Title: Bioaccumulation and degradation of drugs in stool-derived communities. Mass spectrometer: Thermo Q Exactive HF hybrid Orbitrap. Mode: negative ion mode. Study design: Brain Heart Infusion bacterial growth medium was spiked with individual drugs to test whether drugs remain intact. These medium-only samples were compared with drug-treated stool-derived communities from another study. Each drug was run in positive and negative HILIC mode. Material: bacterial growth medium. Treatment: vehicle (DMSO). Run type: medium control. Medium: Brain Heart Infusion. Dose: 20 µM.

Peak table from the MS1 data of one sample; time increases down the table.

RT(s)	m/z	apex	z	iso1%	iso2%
177	567.334	7.0e5	-	-	-
177	93.045	4.2e5	-	-	-
177	236.077	3.8e5	-	-	-
177	420.174	3.7e5	-	-	-
177	110.072	3.3e5	-	-	-
177	250.093	3.1e5	-	-	-
177	351.141	2.8e5	-	-	-
177	673.317	2.7e5	-	-	-
177	307.115	2.5e5	-	-	-
177	531.279	1.9e5	-	-	-
177	375.152	1.7e5	-	-	-
177	135.029	1.6e5	-	-	-
177	441.210	1.5e5	-	-	-
177	132.923	1.2e5	-	-	-
177	294.029	1.2e5	-	-	-
178	292.115	9.5e5	-	-	-
178	242.151	9.0e5	-	-	-
178	345.214	8.3e5	-	-	-
178	239.115	5.7e5	-	-	-
178	162.040	5.4e5	-	-	-
178	289.115	5.1e5	-	-	-
178	280.104	4.9e5	-	-	-
178	472.205	4.8e5	-	-	-
178	387.152	3.4e5	-	-	-
178	376.101	3.2e5	-	-	-
178	379.136	2.8e5	-	-	-
178	430.231	2.5e5	-	-	-
178	455.263	2.2e5	-	-	-
178	473.274	2.0e5	-	-	-
178	391.148	2.0e5	-	-	-
178	402.236	2.0e5	-	-	-
178	114.055	1.7e5	-	-	-
178	137.035	1.6e5	-	-	-
178	187.108	1.5e5	-	-	-
178	416.215	1.5e5	-	-	-
178	397.184	1.3e5	-	-	-
178	503.285	1.2e5	-	-	-
178	243.062	1.3e6	-	-	-
178	373.209	1.2e6	1	20	-
178	211.083	1.2e6	-	-	-
